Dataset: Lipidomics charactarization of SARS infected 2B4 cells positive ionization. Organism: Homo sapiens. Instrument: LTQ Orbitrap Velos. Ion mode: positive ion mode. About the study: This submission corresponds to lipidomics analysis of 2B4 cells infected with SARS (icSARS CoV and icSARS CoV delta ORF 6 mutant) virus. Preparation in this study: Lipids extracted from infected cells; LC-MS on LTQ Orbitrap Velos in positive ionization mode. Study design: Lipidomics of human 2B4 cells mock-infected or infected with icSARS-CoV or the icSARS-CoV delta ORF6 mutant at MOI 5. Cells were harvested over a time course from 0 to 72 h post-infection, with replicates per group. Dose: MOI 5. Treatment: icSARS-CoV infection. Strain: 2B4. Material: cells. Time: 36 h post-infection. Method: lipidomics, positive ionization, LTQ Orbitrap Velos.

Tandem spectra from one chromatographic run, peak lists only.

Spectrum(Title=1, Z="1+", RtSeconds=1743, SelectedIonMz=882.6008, x=np.array([184.0937,259.1003,283.2554,361.1766,380.1727,497.2254,520.4232,544.3941,565.4062,578.4849,597.9387,598.5537,604.6140,607.5812,621.5721,622.5863,623.6219,627.5746,640.6697,652.5759,654.2509,683.6354,701.5652,723.5842,741.5330,748.5460,776.9982,791.5743,795.6013,826.4400,829.6862,836.6056,837.7120,847.1347,864.6500,865.4125]), relInt=np.array([14,8,12,19,8,10,11,14,7,10,15,7,7,8,20,100,33,16,8,8,7,28,21,8,9,9,26,14,56,9,9,13,8,15,83,28]))

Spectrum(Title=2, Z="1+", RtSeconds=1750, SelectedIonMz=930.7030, x=np.array([259.1462,287.0591,299.0429,426.3771,521.4429,538.5659,545.5599,587.4891,588.6382,609.4261,614.1528,636.5384,638.4048,645.3278,649.5191,655.7781,670.5491,689.1987,717.6666,769.5541,770.7407,772.9881,789.4872,804.7716,810.9862,852.6608,854.5941,870.9347,874.5313,875.6664,876.8517,886.7658,894.7057,895.7241,912.7161,913.6125]), relInt=np.array([5,19,10,7,4,4,4,5,4,6,4,4,5,4,8,9,12,6,4,7,4,5,4,4,4,4,3,6,8,6,4,4,6,9,100,19]))

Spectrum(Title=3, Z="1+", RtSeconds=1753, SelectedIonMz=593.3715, x=np.array([184.0089,251.2158,252.1430,253.2570,254.3075,265.2108,266.1939,267.3322,271.2802,298.2860,299.3305,305.1899,314.2626,315.2648,321.2160,322.2990,337.3403,362.3677,387.2982,439.3288,459.2879,481.3372,501.5012,518.5489,519.3578,533.4555,536.4011,537.3649,546.4672,547.4760,549.4828,557.4503,574.5817,575.4764,576.3535,585.0655]), relInt=np.array([4,4,5,6,3,10,12,6,3,26,12,5,4,5,5,4,3,9,4,4,11,8,3,4,19,3,18,100,4,49,3,8,10,69,15,29]))

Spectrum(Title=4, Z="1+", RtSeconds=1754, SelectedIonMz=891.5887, x=np.array([183.9923,283.0485,298.3380,299.3268,409.2632,505.2418,506.3639,507.2180,553.5248,577.6814,607.4432,609.6587,615.8202,629.5853,630.6185,631.5934,647.6104,649.5330,671.5017,680.6367,704.7521,705.5804,706.6011,707.4887,790.6746,816.9706,831.6969,832.7175,835.5266,845.6376,847.6958,855.6293,856.7103,862.6265,873.7500,874.6142]), relInt=np.array([5,4,16,5,4,10,4,8,6,7,9,10,5,6,6,78,4,8,7,10,4,17,100,7,4,8,13,6,4,7,4,6,11,7,56,25]))

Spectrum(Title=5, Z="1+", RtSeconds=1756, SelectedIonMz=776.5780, x=np.array([184.0319,577.5308,591.5453,592.1551,758.5788,759.2347]), relInt=np.array([72,17,100,4,79,2]))

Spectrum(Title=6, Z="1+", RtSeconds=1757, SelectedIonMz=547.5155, x=np.array([210.1779,227.1793,505.3228,512.5026,529.5344,530.5304]), relInt=np.array([100,33,3,3,4,82]))

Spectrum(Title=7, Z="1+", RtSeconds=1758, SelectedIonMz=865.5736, x=np.array([272.2216,369.0052,463.1941,471.5396,473.4524,491.4587,505.2015,506.2535,509.3206,528.0932,541.3975,565.5005,581.2941,599.3870,605.5263,606.5704,625.5300,654.5690,679.6456,680.5893,764.5943,778.3090,791.4102,793.5151,802.6573,805.6481,806.5413,819.6808,820.8987,821.8626,829.6737,830.6797,833.5618,847.5693,848.7148,850.0556]), relInt=np.array([5,3,5,2,9,13,3,3,4,3,4,3,4,3,22,6,3,23,7,100,3,3,6,2,2,7,4,6,4,3,4,5,2,44,14,2]))

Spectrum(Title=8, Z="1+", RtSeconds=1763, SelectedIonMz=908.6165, x=np.array([227.1416,255.2103,259.1733,283.1306,284.0468,463.1679,519.4666,570.3766,591.5190,607.6886,625.4465,626.5941,628.5878,647.5806,648.5284,649.5745,650.5816,653.9356,666.6823,667.4217,705.5732,709.4861,723.6705,761.4197,774.6852,784.1920,849.4004,852.7670,854.4409,873.6364,876.5339,879.7735,890.7366,891.6548,892.7274,897.2346]), relInt=np.array([7,5,3,14,4,3,3,4,5,5,4,6,9,21,100,5,20,3,4,3,3,3,6,3,3,5,4,3,4,8,4,9,59,13,5,5]))

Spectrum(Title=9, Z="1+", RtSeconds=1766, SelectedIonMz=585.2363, x=np.array([211.1033,270.2433,297.1135,298.2509,339.9709,374.3643,528.3441,529.3295,566.5768,568.1006]), relInt=np.array([21,2,6,5,12,2,3,24,7,100]))

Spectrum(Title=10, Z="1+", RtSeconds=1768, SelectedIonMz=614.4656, x=np.array([203.1283,229.1888,239.2706,269.2832,270.2869,271.3109,275.1090,287.3398,298.3191,307.3471,309.2423,327.2767,328.2884,338.3911,355.3153,357.1808,358.2541,381.3902,415.2622,477.3593,481.3843,513.3794,515.5511,540.4528,554.4409,557.6628,558.5031,559.3409,578.1760,579.3905,584.4609,595.8063,596.5414,597.4603,598.6035,606.0385]), relInt=np.array([6,5,4,14,11,5,14,5,6,4,5,43,32,5,4,9,7,4,6,4,32,13,4,6,6,5,36,4,4,28,6,21,70,100,4,7]))

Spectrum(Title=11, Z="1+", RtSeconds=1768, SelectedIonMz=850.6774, x=np.array([184.0112,457.2567,513.3264,550.5873,551.4908,577.5180,651.5291,665.5502,749.3674,832.5668,833.6264]), relInt=np.array([5,7,100,2,5,7,31,11,4,20,6]))

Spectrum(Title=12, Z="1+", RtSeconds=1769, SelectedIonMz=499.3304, x=np.array([331.1439,387.2060,443.2683,499.3307]), relInt=np.array([9,56,100,63]))

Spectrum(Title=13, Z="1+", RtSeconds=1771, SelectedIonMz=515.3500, x=np.array([270.2763,363.2481,402.2256,403.1947,403.2324,415.3144,433.3236,457.2856,458.2883,459.2913]), relInt=np.array([3,3,7,8,15,5,2,2,31,100]))

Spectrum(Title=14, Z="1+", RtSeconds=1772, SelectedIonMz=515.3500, x=np.array([457.3920,458.3414,459.2692,459.9209]), relInt=np.array([13,100,70,3]))

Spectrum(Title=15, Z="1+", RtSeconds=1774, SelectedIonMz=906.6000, x=np.array([282.9528,309.2789,339.3989,393.4761,568.5298,570.8519,591.4753,605.6071,606.6347,622.2258,645.7426,646.6166,648.5170,664.7217,670.4669,693.5510,707.5534,721.5688,738.5182,772.5787,784.6430,799.9695,815.5917,819.5565,820.8101,821.7227,846.9808,847.7273,850.5425,860.6562,870.7911,871.5997,876.8682,880.7997,888.7407,889.8052]), relInt=np.array([12,12,7,8,9,8,17,17,14,8,20,75,7,7,7,8,8,14,8,7,10,8,19,15,7,8,10,11,17,7,16,10,9,7,100,25]))

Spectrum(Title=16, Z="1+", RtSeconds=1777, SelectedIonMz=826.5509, x=np.array([95.0853,102.0545,109.1007,119.0852,133.1008,184.0726,185.0762,203.1788,341.3033,627.5320]), relInt=np.array([4,6,2,3,2,100,4,3,23,11]))

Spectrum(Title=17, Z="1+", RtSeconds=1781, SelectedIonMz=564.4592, x=np.array([221.0657,254.2242,265.0790,270.2262,271.2681,288.2485,316.2873,321.1921,332.2796,423.3571,508.3947,546.4278,547.4029,564.4608]), relInt=np.array([2,3,8,100,2,2,25,2,6,6,25,38,4,86]))

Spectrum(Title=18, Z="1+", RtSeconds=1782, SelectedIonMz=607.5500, x=np.array([135.0525,136.0639,137.1270,149.0517,150.0963,151.1056,153.0763,163.0916,165.0898,247.1803,248.1743,249.2242,250.2145,265.2120,266.2193,267.2204,268.2092,269.2855,279.2207,298.2689,321.2637,322.2521,323.2596,324.3125,337.1755,341.2646,342.2713,343.2462,495.3029,532.5386,533.5258,550.7304,551.3726,552.4323,589.4649,590.4824]), relInt=np.array([10,4,6,7,5,8,4,5,7,21,19,12,8,94,100,60,41,7,6,95,19,28,10,4,7,7,13,7,5,25,15,11,69,4,25,27]))

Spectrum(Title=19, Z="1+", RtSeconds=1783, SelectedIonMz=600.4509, x=np.array([199.1932,203.2615,220.1139,239.2466,269.2975,270.2566,271.2731,272.2057,287.2746,311.2899,313.3001,314.2665,324.2424,327.3639,343.3494,395.8581,402.2620,439.2270,455.6893,501.9091,513.3542,526.5068,527.5546,531.8328,540.5025,543.4679,544.4106,545.2936,554.5158,565.5042,569.3738,571.7318,576.7192,582.3495,583.4107,592.5502]), relInt=np.array([4,3,3,3,7,11,3,3,4,5,100,95,3,4,7,3,3,6,4,4,22,4,3,4,3,3,21,4,4,3,3,4,3,35,32,5]))

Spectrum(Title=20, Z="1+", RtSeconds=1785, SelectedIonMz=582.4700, x=np.array([295.2589,298.3018,299.2913,311.2616,316.3191,317.2824,342.2870,354.2604,372.3029,373.3068,374.2812,456.4406,526.3140,527.3629,564.4807,565.4669]), relInt=np.array([3,67,6,3,57,4,4,4,100,66,3,5,9,4,64,11]))

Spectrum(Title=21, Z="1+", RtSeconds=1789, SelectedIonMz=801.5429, x=np.array([184.0055,184.9361,203.0538,219.1072,482.3605,504.0952,560.2536,580.3774,581.4012,616.5306,620.4058,621.4348,728.3301,765.5726,782.6011,783.6926,784.5195]), relInt=np.array([20,2,6,100,2,2,2,6,5,4,5,4,9,3,10,25,27]))

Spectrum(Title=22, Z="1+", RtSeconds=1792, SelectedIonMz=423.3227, x=np.array([241.1844,283.1888,297.2419,311.1620,339.3475,349.3280,353.1383,357.4108,363.3351,365.3188,367.2720,381.2953,387.3811,395.2913,404.3955,405.3396,406.3143,408.3083]), relInt=np.array([2,2,2,6,5,2,3,3,2,2,100,2,4,9,3,40,3,47]))

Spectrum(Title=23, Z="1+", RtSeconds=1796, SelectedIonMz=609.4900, x=np.array([237.1108,281.1369,298.3092,299.3123,337.1992,338.2032,590.4752,591.4788,609.4893]), relInt=np.array([4,3,92,38,6,3,5,6,100]))

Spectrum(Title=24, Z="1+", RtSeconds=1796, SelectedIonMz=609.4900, x=np.array([298.2830,299.2809,337.1710,371.0211,553.3515,590.5060,591.5066,609.4863]), relInt=np.array([100,36,5,3,7,20,18,51]))

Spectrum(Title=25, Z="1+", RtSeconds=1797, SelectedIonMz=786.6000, x=np.array([184.0274,184.8615,504.4755,520.3673,522.3792,601.5505,629.5776,632.6249,645.5185,768.6183,769.4857,786.5991]), relInt=np.array([100,3,2,3,11,35,3,7,5,58,6,4]))

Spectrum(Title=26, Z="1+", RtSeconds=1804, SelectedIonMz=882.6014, x=np.array([184.0393,282.9995,284.1865,286.9362,473.9993,517.4467,529.5184,537.5646,544.3340,578.3367,598.4806,600.6789,606.6696,621.6096,622.5995,623.5717,625.6326,626.3547,627.5063,655.5245,675.2922,683.6616,697.5931,721.5393,743.6991,768.5850,784.6168,795.5748,797.7483,824.6333,836.5973,846.7158,847.6661,854.7469,864.5629,865.7755]), relInt=np.array([10,18,5,7,6,6,5,6,6,8,9,12,8,21,88,18,5,5,12,5,5,14,9,6,6,5,11,33,5,12,14,7,20,8,100,25]))

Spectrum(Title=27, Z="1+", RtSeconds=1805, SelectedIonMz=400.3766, x=np.array([129.0218,298.2757,300.1498,311.2624,344.2308,345.1183,382.3206,400.3724]), relInt=np.array([43,100,3,4,3,3,4,70]))

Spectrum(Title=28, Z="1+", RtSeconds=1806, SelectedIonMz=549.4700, x=np.array([219.1734,220.1767,254.2833,270.2780,271.2813,288.2884,289.2924,305.2098,493.4063,549.4686]), relInt=np.array([49,30,2,100,78,4,3,3,3,84]))

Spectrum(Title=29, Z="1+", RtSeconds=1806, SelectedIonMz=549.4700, x=np.array([211.1605,219.1386,220.1456,270.2748,271.2693,305.1856,306.1917,492.4432,493.3636,531.4767,532.5031]), relInt=np.array([2,20,11,100,70,9,6,4,21,7,5]))

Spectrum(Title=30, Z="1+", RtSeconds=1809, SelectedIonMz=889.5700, x=np.array([120.9670,155.1540,162.1037,173.8837,184.0726,185.0750,250.2736,267.7612,283.0175,284.0207,285.0222,302.7210,379.8040,494.1131,505.2274,606.5552,607.5555,635.1818,749.0252]), relInt=np.array([5,4,4,5,50,7,4,4,100,36,22,4,4,4,8,7,17,5,4]))

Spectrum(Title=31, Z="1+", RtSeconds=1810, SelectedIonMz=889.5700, x=np.array([282.9479,283.9868,284.9563,341.3228,497.4174,505.3071,506.2900,565.4396,583.4371,589.6659,590.6050,605.5708,606.6157,607.6180,627.6161,628.5323,629.5558,630.5738,646.7489,647.6530,703.6324,704.7021,777.4868,799.8961,802.6332,811.7047,833.5668,836.7307,845.6887,853.6173,854.5900,860.6605,871.5665,872.5769,881.6041]), relInt=np.array([38,16,6,2,2,20,2,2,2,2,3,6,3,20,10,22,100,3,2,5,2,12,3,2,3,2,3,3,3,2,2,2,35,10,3]))

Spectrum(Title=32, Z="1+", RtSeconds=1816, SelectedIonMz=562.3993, x=np.array([219.0971,224.1384,225.1659,241.2638,242.3061,270.2726,279.1957,280.2990,283.3281,286.1689,288.2967,303.2483,316.2631,319.2219,330.2781,337.2596,364.3149,390.3254,421.3902,457.1977,475.3196,488.4362,502.4661,503.4690,505.4804,506.3485,507.3434,516.4573,518.2601,526.3611,527.4706,534.4277,542.3265,544.4762,545.4588,553.8011]), relInt=np.array([9,14,8,6,3,24,10,13,3,3,8,6,6,11,4,3,7,5,3,4,6,8,4,4,6,28,5,7,4,12,13,3,3,100,33,5]))

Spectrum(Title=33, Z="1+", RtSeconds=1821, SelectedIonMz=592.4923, x=np.array([265.1752,298.2820,299.2679,321.1912,574.5123,575.5028]), relInt=np.array([3,100,3,18,41,3]))

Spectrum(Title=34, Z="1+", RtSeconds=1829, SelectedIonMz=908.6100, x=np.array([282.9940,284.2162,286.9563,441.2277,522.4392,539.3707,579.8368,607.3870,619.7135,626.6290,628.5466,629.4708,639.5928,647.5202,648.5137,649.4479,650.5742,654.6385,666.6297,736.4353,748.5983,761.6792,768.5444,774.5814,784.2438,796.9636,807.6270,842.0670,848.7287,855.0571,865.8470,873.6148,879.7704,890.7288,891.6611,892.3203]), relInt=np.array([23,4,4,3,2,4,3,2,3,4,3,3,2,13,100,6,9,2,10,2,3,2,2,4,2,3,3,3,3,3,5,9,4,22,9,4]))

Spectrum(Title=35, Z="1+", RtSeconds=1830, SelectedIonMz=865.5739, x=np.array([100.9835,112.1041,130.0233,182.8973,184.0723,185.0757,261.8839,283.7174,289.0844,297.2234,342.3431,364.2078,441.8658,455.9768,463.2215,543.8123,686.5039,707.0704,826.1061,848.1711]), relInt=np.array([5,5,6,6,100,9,5,5,31,6,6,5,5,5,7,5,6,6,5,5]))

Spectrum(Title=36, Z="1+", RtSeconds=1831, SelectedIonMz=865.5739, x=np.array([183.9807,463.3036,481.0507,491.4716,505.3269,578.5943,605.5268,606.4930,625.5891,651.3356,652.6030,653.5278,654.6122,679.5696,680.5701,681.4780,695.5122,734.9439,739.5754,777.5917,778.5396,805.2759,806.6162,821.7562,829.6844,847.6161,848.5911,854.3999]), relInt=np.array([5,3,2,12,4,3,11,3,2,2,4,3,12,8,100,3,7,2,2,2,13,4,4,4,4,29,11,3]))

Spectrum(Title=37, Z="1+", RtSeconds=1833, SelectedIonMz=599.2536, x=np.array([225.1843,269.2007,313.2713,339.9664,543.3820,580.4344,582.1345]), relInt=np.array([31,3,47,17,6,3,100]))

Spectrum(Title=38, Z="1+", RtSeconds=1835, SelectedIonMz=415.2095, x=np.array([91.0752,119.0583,126.9757,133.0225,143.0395,171.0947,172.0248,247.0471,270.2511,271.2412,277.0811,279.0995,295.0908,298.2781,299.3037,359.1436,397.2793]), relInt=np.array([3,100,6,5,2,23,3,3,37,9,7,3,26,8,2,3,6]))

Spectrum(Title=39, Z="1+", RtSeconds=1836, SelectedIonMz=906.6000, x=np.array([184.0331,298.2574,299.2255,429.1138,522.2997,605.6147,607.6432,608.5885,621.6085,623.9631,625.5814,645.6138,646.6096,648.8495,707.6705,721.6226,759.4316,769.6804,776.2502,777.4586,778.7120,791.6639,808.7579,815.6810,833.4694,846.8234,847.6957,850.4810,860.6463,870.6710,871.7581,875.6943,877.7668,888.6260,889.7702,896.1644]), relInt=np.array([7,15,7,9,10,15,10,8,13,6,7,18,77,12,7,16,6,10,6,13,7,6,9,10,6,7,11,12,6,8,8,6,14,100,23,6]))

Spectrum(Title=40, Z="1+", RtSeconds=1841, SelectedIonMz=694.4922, x=np.array([183.9885,185.1252,301.3387,309.3404,311.3174,319.2876,337.3094,355.3384,514.5501,532.4631,582.2994,607.3867,608.1953,620.5008,621.4523,638.3895,648.3865,666.5714,676.4642,677.4438]), relInt=np.array([24,3,2,2,3,5,12,2,7,3,3,100,4,2,2,27,2,2,21,7]))
